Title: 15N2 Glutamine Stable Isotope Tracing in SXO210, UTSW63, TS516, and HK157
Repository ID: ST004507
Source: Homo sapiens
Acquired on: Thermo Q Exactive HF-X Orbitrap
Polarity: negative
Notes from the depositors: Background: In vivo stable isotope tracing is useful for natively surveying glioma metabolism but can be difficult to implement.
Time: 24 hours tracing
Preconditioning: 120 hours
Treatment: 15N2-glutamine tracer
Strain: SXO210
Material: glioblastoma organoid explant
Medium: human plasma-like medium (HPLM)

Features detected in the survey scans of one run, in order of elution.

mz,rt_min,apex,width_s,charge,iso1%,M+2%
701.561,1.67,2.5e5,10,-,-,-
788.600,1.67,2.2e5,20,-,-,-
796.546,1.67,2.2e5,27,-,-,-
90.061,1.67,2.1e5,22,-,-,-
237.044,1.67,2.0e5,23,-,-,-
729.592,1.67,1.9e5,20,-,-,-
819.538,1.67,1.9e5,10,-,-,-
643.490,1.67,1.8e5,28,-,-,-
795.537,1.67,1.7e5,16,-,-,-
131.035,1.67,1.6e5,14,-,-,-
168.999,1.67,1.6e5,9,-,-,-
95.730,1.67,1.5e5,6,-,-,-
179.035,1.67,1.4e5,12,-,-,-
599.380,1.67,1.4e5,11,-,-,-
802.560,1.67,1.3e5,15,-,-,-
157.126,1.69,6.8e5,14,-,-,-
153.023,1.69,2.1e5,8,-,-,-
129.019,1.69,2.1e5,41,-,-,-
82.954,1.69,2.0e5,9,-,-,-
125.097,1.69,1.8e5,10,-,-,-
102.950,1.69,1.7e5,7,-,-,-
405.143,1.69,1.5e5,9,-,-,-
165.055,1.69,1.4e5,9,-,-,-
169.087,1.71,7.1e5,9,-,-,-
155.108,1.71,6.4e5,11,-,-,-
138.944,1.71,3.8e5,119,-,-,-
772.550,1.71,2.8e5,15,-,-,-
163.043,1.71,2.6e5,5,-,-,-
195.030,1.71,2.5e5,9,-,-,-
111.009,1.71,2.3e5,17,-,-,-
317.212,1.73,3.2e5,28,-,-,-
784.514,1.73,3.0e5,22,1,53,-
247.082,1.73,2.0e5,10,-,-,-
311.223,1.73,2.0e5,12,-,-,-
258.085,1.73,1.8e5,9,-,-,-
203.129,1.73,1.6e5,9,-,-,-
98.947,1.75,6.2e5,8,-,-,-
808.513,1.75,4.9e5,17,1,55,-
379.216,1.75,3.6e5,31,-,-,-
283.155,1.75,1.8e5,16,-,-,-
87.618,1.77,6.0e5,24,-,-,-
764.564,1.77,4.7e5,36,-,-,-
225.080,1.77,3.6e5,15,-,-,-
794.534,1.77,3.1e5,22,-,-,-
100.927,1.77,2.7e5,10,-,-,-
87.729,1.77,2.4e5,22,-,-,-
87.394,1.77,1.6e5,12,-,-,-
593.371,1.77,1.5e5,8,-,-,-
688.548,1.77,1.4e5,11,-,-,-
791.619,1.77,1.4e5,18,-,-,-
231.087,1.77,1.3e5,9,-,-,-
217.054,1.79,3.8e5,9,-,-,-
213.023,1.79,3.6e5,14,-,-,-
154.063,1.79,2.9e5,8,-,-,-
249.113,1.79,2.8e5,11,-,-,-
197.118,1.79,2.2e5,19,-,-,-
100.943,1.79,2.0e5,9,-,-,-
595.387,1.79,1.4e5,8,-,-,-
172.991,1.81,4.9e5,8,-,-,-
231.124,1.81,3.6e5,10,-,-,-
259.118,1.81,3.2e5,16,-,-,-
86.025,1.81,1.7e5,7,-,-,-
136.077,1.83,1.9e5,11,-,-,-
758.498,1.83,1.6e5,6,-,-,-
285.001,1.84,3.9e5,11,-,-,-
807.503,1.84,3.3e5,19,-,-,-
144.992,1.84,3.0e5,135,-,-,-
630.387,1.84,2.8e5,11,-,-,-
285.134,1.84,1.9e5,15,-,-,-
353.215,1.84,1.7e5,14,-,-,-
229.181,1.84,1.6e5,20,-,-,-
211.043,1.84,1.5e5,7,-,-,-
255.066,1.86,6.5e5,10,-,-,-
85.004,1.86,6.0e5,197,-,-,-
761.517,1.86,5.5e5,27,-,-,-
243.123,1.86,3.3e5,32,-,-,-
361.117,1.86,2.9e5,10,-,-,-
307.195,1.86,2.4e5,9,-,-,-
125.899,1.86,2.0e5,35,-,-,-
135.942,1.86,1.8e5,15,-,-,-
187.061,1.86,1.6e5,9,-,-,-
118.992,1.86,1.5e5,17,-,-,-
177.092,1.88,7.2e5,15,-,-,-
421.226,1.88,6.0e5,10,1,29,-
642.487,1.88,4.4e5,37,-,-,-
752.558,1.88,3.0e5,28,-,-,-
594.379,1.88,2.4e5,14,-,-,-
353.201,1.88,2.4e5,9,-,-,-
217.108,1.88,2.1e5,20,-,-,-
701.512,1.88,2.0e5,10,-,-,-
330.156,1.88,2.0e5,11,-,-,-
337.205,1.88,2.0e5,17,-,-,-
585.364,1.88,1.9e5,11,-,-,-
267.143,1.88,1.8e5,8,-,-,-
214.021,1.88,1.5e5,7,-,-,-
214.145,1.88,1.5e5,11,-,-,-
142.020,1.88,1.0e5,7,-,-,-
293.179,1.90,5.5e5,9,-,-,-
227.129,1.90,4.8e5,22,-,-,-
195.033,1.90,3.3e5,16,-,-,-
282.207,1.90,2.7e5,17,-,-,-
214.963,1.90,1.9e5,9,-,-,-
528.273,1.90,1.6e5,10,-,-,-
141.092,1.92,5.4e5,14,-,-,-
184.991,1.92,5.3e5,5,-,-,-
134.007,1.92,4.2e5,7,-,-,-
141.937,1.92,3.9e5,128,-,-,-
79.957,1.92,3.5e5,17,-,-,-
203.038,1.92,3.3e5,7,-,-,-
211.097,1.92,3.3e5,31,-,-,-
195.079,1.92,3.1e5,8,-,-,-
279.163,1.92,2.6e5,23,-,-,-
99.045,1.92,1.9e5,26,-,-,-
117.056,1.92,1.9e5,8,-,-,-
155.036,1.92,1.5e5,15,-,-,-
165.023,1.94,1.7e5,11,-,-,-
341.269,1.94,1.2e5,11,-,-,-
185.118,1.96,8.5e5,18,-,-,-
167.997,1.96,3.1e5,8,-,-,-
339.327,1.96,2.6e5,10,-,-,-
153.092,1.96,2.3e5,19,-,-,-
369.301,1.96,1.8e5,9,-,-,-
172.098,1.96,1.7e5,7,-,-,-
820.596,1.96,1.3e5,15,-,-,-
378.140,1.98,6.3e5,9,-,-,-
165.058,1.98,4.3e5,10,-,-,-
117.034,1.98,4.0e5,9,-,-,-
257.103,1.98,3.7e5,17,-,-,-
201.149,1.98,3.4e5,23,-,-,-
197.082,1.98,2.8e5,28,-,-,-
167.002,1.98,2.6e5,6,-,-,-
168.103,1.98,2.5e5,6,-,-,-
271.119,1.98,2.4e5,34,-,-,-
380.208,1.98,2.3e5,32,-,-,-
189.092,1.98,2.3e5,8,-,-,-
299.113,1.98,1.5e5,10,-,-,-
253.108,1.98,1.3e5,9,-,-,-
229.108,2.00,5.8e5,14,-,-,-
163.076,2.00,5.5e5,9,-,-,-
197.049,2.00,4.9e5,14,-,-,-
151.043,2.00,4.6e5,6,-,-,-
149.905,2.00,3.6e5,15,-,-,-
292.086,2.00,3.5e5,9,-,-,-
164.980,2.00,3.1e5,52,-,-,-
299.149,2.00,3.0e5,25,-,-,-
186.027,2.00,2.7e5,10,-,-,-
279.054,2.00,2.4e5,18,-,-,-
342.228,2.00,2.3e5,11,-,-,-
283.353,2.00,2.1e5,44,-,-,-
758.570,2.00,2.1e5,27,-,-,-
74.007,2.00,2.0e5,8,-,-,-
237.077,2.00,1.9e5,12,-,-,-
193.048,2.00,1.5e5,7,-,-,-
227.165,2.00,1.5e5,9,-,-,-
789.576,2.00,1.3e5,10,-,-,-
84.991,2.00,1.3e5,11,-,-,-
201.113,2.02,5.3e5,28,-,-,-
175.097,2.02,4.0e5,16,-,-,-
234.064,2.02,3.7e5,15,-,-,-
329.176,2.02,2.8e5,26,-,-,-
519.149,2.02,2.5e5,30,-,-,-
173.949,2.02,2.4e5,8,-,-,-
113.024,2.02,2.2e5,55,-,-,-
457.150,2.02,2.1e5,17,-,-,-
276.091,2.02,2.0e5,6,-,-,-
291.145,2.02,1.6e5,8,-,-,-
285.171,2.02,1.4e5,17,-,-,-
208.011,2.03,9.3e5,8,-,-,-
89.024,2.03,4.8e5,32,-,-,-
185.031,2.03,3.9e5,7,-,-,-
185.082,2.03,3.7e5,44,-,-,-
143.050,2.03,3.4e5,6,-,-,-
189.113,2.03,3.1e5,16,-,-,-
327.254,2.03,1.9e5,23,-,-,-
111.009,2.03,1.8e5,7,-,-,-
315.145,2.03,1.6e5,5,-,-,-
245.139,2.03,1.4e5,6,-,-,-
289.144,2.03,1.2e5,8,-,-,-
217.072,2.05,1.0e6,16,-,-,-
215.092,2.05,8.0e5,18,-,-,-
83.025,2.05,4.5e5,9,-,-,-
243.087,2.05,2.7e5,34,-,-,-
581.365,2.05,2.7e5,23,-,-,-
329.190,2.05,2.6e5,9,-,-,-
283.119,2.05,2.6e5,52,-,-,-
297.134,2.05,2.6e5,34,-,-,-
287.223,2.05,2.0e5,19,-,-,-
461.267,2.05,2.0e5,42,-,-,-
206.004,2.05,1.8e5,10,-,-,-
231.087,2.05,1.7e5,15,-,-,-
287.150,2.05,1.6e5,11,-,-,-
217.144,2.07,6.5e5,10,-,-,-
269.103,2.07,3.8e5,17,-,-,-
241.108,2.07,3.6e5,20,-,-,-
125.900,2.07,2.7e5,18,-,-,-
239.129,2.07,2.5e5,20,-,-,-
267.087,2.07,2.2e5,28,-,-,-
271.155,2.07,2.0e5,28,-,-,-
157.006,2.07,1.9e5,43,-,-,-
141.056,2.07,1.6e5,12,-,-,-
187.097,2.09,7.6e5,26,-,-,-
275.165,2.09,7.5e5,14,1,21,-
351.185,2.09,5.2e5,20,-,-,-
250.039,2.09,4.7e5,8,-,-,-
317.091,2.09,4.3e5,9,-,-,-
225.113,2.09,3.2e5,19,-,-,-
164.980,2.09,2.7e5,12,-,-,-
135.975,2.09,2.7e5,39,-,-,-
284.096,2.09,2.2e5,7,-,-,-
272.186,2.09,2.1e5,10,-,-,-
211.134,2.09,1.5e5,6,-,-,-
187.061,2.09,1.4e5,10,-,-,-
582.378,2.11,6.1e5,20,-,-,-
213.113,2.11,5.6e5,12,-,-,-
358.187,2.11,5.3e5,14,-,-,-
200.002,2.11,5.2e5,11,-,-,-
183.102,2.11,4.1e5,24,-,-,-
584.357,2.11,3.3e5,20,-,-,-
225.077,2.11,2.3e5,23,-,-,-
217.574,2.11,2.1e5,12,-,-,-
240.160,2.11,2.0e5,15,-,-,-
845.611,2.11,1.5e5,8,-,-,-
580.362,2.13,8.4e5,22,-,-,-
256.192,2.13,6.0e5,11,-,-,-
93.034,2.13,4.7e5,9,-,-,-
582.341,2.13,4.6e5,26,-,-,-
506.325,2.13,4.5e5,23,-,-,-
173.082,2.13,3.6e5,22,-,-,-
437.267,2.13,3.6e5,23,-,-,-
227.092,2.13,3.5e5,24,-,-,-
154.063,2.13,2.8e5,19,-,-,-
334.210,2.13,2.1e5,22,-,-,-
215.056,2.13,2.1e5,15,-,-,-
419.257,2.13,1.6e5,25,-,-,-
205.087,2.15,6.7e5,10,-,-,-
137.986,2.15,2.0e5,9,-,-,-
229.144,2.15,2.0e5,18,-,-,-
167.071,2.15,2.0e5,45,-,-,-
99.045,2.15,1.8e5,19,-,-,-
520.341,2.15,1.5e5,7,-,-,-
792.556,2.15,1.5e5,12,-,-,-
156.066,2.15,1.3e5,9,-,-,-
277.122,2.17,7.8e5,18,-,-,-
177.055,2.17,7.4e5,8,-,-,-
181.992,2.17,5.9e5,16,-,-,-
190.948,2.17,5.5e5,8,-,-,-
261.171,2.17,2.1e5,9,-,-,-
221.154,2.17,1.6e5,9,-,-,-
209.012,2.17,1.2e5,8,-,-,-
188.951,2.19,8.7e5,7,-,-,-
333.207,2.19,8.1e5,24,-,-,-
256.086,2.19,4.8e5,14,-,-,-
225.161,2.19,4.8e5,15,-,-,-
210.064,2.19,4.5e5,11,-,-,-
127.076,2.19,3.4e5,17,-,-,-
336.226,2.19,3.0e5,15,-,-,-
199.061,2.19,2.8e5,42,-,-,-
508.341,2.19,2.4e5,25,-,-,-
181.017,2.19,2.4e5,17,-,-,-
225.186,2.19,2.1e5,18,-,-,-
528.309,2.19,1.9e5,17,-,-,-
294.179,2.19,1.8e5,9,-,-,-
172.061,2.19,1.7e5,11,-,-,-
583.344,2.19,1.4e5,10,-,-,-
573.328,2.19,1.4e5,10,-,-,-
115.003,2.20,4.2e5,10,-,-,-
307.112,2.20,4.0e5,14,-,-,-
459.166,2.20,3.9e5,15,-,-,-
154.087,2.20,3.4e5,14,-,-,-
320.135,2.20,3.1e5,14,-,-,-
257.139,2.20,2.9e5,59,-,-,-
165.015,2.20,2.7e5,47,-,-,-
436.255,2.20,2.4e5,20,-,-,-
313.099,2.20,2.3e5,18,-,-,-
155.035,2.20,2.3e5,32,-,-,-
167.023,2.20,2.2e5,65,-,-,-
349.202,2.20,1.8e5,17,-,-,-
552.331,2.20,1.7e5,14,-,-,-
329.233,2.20,1.6e5,14,-,-,-
186.113,2.20,1.5e5,8,-,-,-
342.228,2.20,1.5e5,9,-,-,-
137.970,2.20,1.3e5,55,-,-,-
157.087,2.22,8.5e5,20,-,-,-
184.002,2.22,4.0e5,13,-,-,-
203.129,2.22,3.3e5,10,-,-,-
278.153,2.22,2.8e5,8,-,-,-
492.346,2.22,2.6e5,9,-,-,-
410.239,2.22,2.5e5,13,-,-,-
558.333,2.22,2.3e5,20,-,-,-
449.249,2.22,1.9e5,15,-,-,-
97.066,2.22,1.6e5,10,-,-,-
743.543,2.22,1.5e5,13,-,-,-
285.134,2.22,1.3e5,15,-,-,-
451.329,2.22,1.2e5,10,-,-,-
121.033,2.22,1.1e5,7,-,-,-
497.167,2.24,8.3e5,14,1,33,-
225.149,2.24,5.5e5,10,-,-,-
524.278,2.24,4.8e5,16,1,36,-
94.979,2.24,3.9e5,17,-,-,-
242.245,2.24,3.9e5,9,-,-,-
242.170,2.24,2.9e5,5,-,-,-
229.071,2.24,2.5e5,30,-,-,-
247.072,2.24,2.3e5,25,-,-,-
752.559,2.24,2.0e5,20,-,-,-
226.181,2.24,1.8e5,8,-,-,-
532.299,2.24,1.7e5,8,-,-,-
362.197,2.24,1.7e5,12,-,-,-
280.132,2.24,1.6e5,6,-,-,-
171.066,2.26,9.2e5,15,-,-,-
435.251,2.26,7.9e5,22,-,-,-
199.097,2.26,5.7e5,15,-,-,-
264.158,2.26,4.7e5,9,-,-,-
110.025,2.26,4.4e5,9,-,-,-
297.243,2.26,3.5e5,22,-,-,-
242.070,2.26,3.0e5,9,-,-,-
502.294,2.26,2.8e5,15,-,-,-
76.971,2.26,2.4e5,13,-,-,-
131.035,2.26,2.0e5,69,-,-,-
191.071,2.26,1.5e5,8,-,-,-
248.084,2.28,6.8e5,10,2,19,-
494.325,2.28,3.6e5,14,-,-,-
475.161,2.28,3.4e5,10,-,-,-
211.061,2.28,2.9e5,9,-,-,-
161.035,2.28,2.5e5,6,-,-,-
450.299,2.28,2.2e5,13,-,-,-
168.030,2.28,1.5e5,9,-,-,-
86.025,2.28,1.5e5,84,-,-,-
407.220,2.28,1.4e5,7,-,-,-
133.087,2.30,4.7e5,5,-,-,-
530.301,2.30,2.8e5,16,-,-,-
271.228,2.30,2.2e5,14,-,-,-
102.056,2.30,2.2e5,19,-,-,-
466.330,2.30,2.1e5,9,-,-,-
313.129,2.30,2.0e5,11,-,-,-
249.584,2.30,1.6e5,11,-,-,-
818.556,2.30,1.0e5,35,-,-,-
452.278,2.32,9.1e5,9,1,23,-
204.124,2.32,9.0e5,7,-,-,-
139.007,2.32,7.3e5,108,-,-,-
149.061,2.32,7.1e5,10,-,-,-
213.077,2.32,2.9e5,24,-,-,-
123.056,2.32,2.4e5,10,-,-,-
162.020,2.32,2.3e5,8,-,-,-
341.281,2.32,2.0e5,9,-,-,-
391.285,2.32,1.8e5,10,-,-,-
135.045,2.32,1.5e5,13,-,-,-
431.218,2.32,1.3e5,14,-,-,-
269.212,2.34,2.1e5,20,-,-,-
464.278,2.34,1.7e5,11,-,-,-
860.543,2.36,1.8e5,27,-,-,-
791.554,2.36,1.6e5,25,-,-,-
772.550,2.36,1.4e5,9,-,-,-
165.023,2.37,1.5e5,13,-,-,-
92.951,2.37,8.7e4,11,-,-,-
113.035,2.39,3.4e5,10,-,-,-
80.012,2.39,1.8e5,13,-,-,-
826.561,2.39,1.4e5,17,-,-,-
162.903,2.39,1.3e5,23,-,-,-
129.058,2.39,1.3e5,22,-,-,-
856.511,2.41,1.7e5,22,-,-,-
120.038,2.41,1.4e5,50,-,-,-
121.054,2.41,8.5e4,14,-,-,-
450.359,2.43,3.8e5,16,1,30,-
522.283,2.43,1.4e5,18,-,-,-
217.144,2.43,1.0e5,19,-,-,-
454.317,2.45,7.5e5,16,-,-,-
299.026,2.45,6.2e5,132,-,-,-
321.220,2.45,6.2e5,23,1,20,-
168.999,2.45,2.1e5,13,-,-,-
843.595,2.45,1.6e5,32,-,-,-
817.579,2.45,1.6e5,36,-,-,-
112.052,2.45,1.5e5,55,-,-,-
773.533,2.45,1.4e5,34,-,-,-
809.517,2.45,1.3e5,16,-,-,-
883.534,2.45,1.2e5,11,-,-,-
758.571,2.45,1.2e5,24,-,-,-
142.051,2.45,1.2e5,17,-,-,-
859.533,2.45,1.1e5,8,-,-,-
374.044,2.45,1.1e5,13,-,-,-
127.002,2.45,1.1e5,14,-,-,-
87.047,2.45,1.0e5,10,-,-,-
141.019,2.45,7.1e4,7,-,-,-
138.937,2.47,1.2e5,8,-,-,-
88.040,2.47,1.0e5,10,-,-,-
421.226,2.47,1.0e5,23,-,-,-
257.103,2.47,9.3e4,7,-,-,-
122.072,2.47,7.9e4,11,-,-,-
220.887,2.47,7.2e4,10,-,-,-
822.579,2.49,1.1e5,13,-,-,-
452.229,2.49,1.0e5,9,-,-,-
169.098,2.51,8.0e5,86,1,13,-
452.338,2.51,2.1e5,15,-,-,-
83.025,2.51,2.0e5,19,-,-,-
224.165,2.51,1.8e5,67,-,-,-
673.481,2.51,1.7e5,42,-,-,-
428.293,2.51,1.7e5,26,-,-,-
109.041,2.51,1.3e5,10,-,-,-
277.144,2.51,9.6e4,9,-,-,-
154.014,2.51,9.3e4,14,-,-,-
291.160,2.51,7.8e4,6,-,-,-
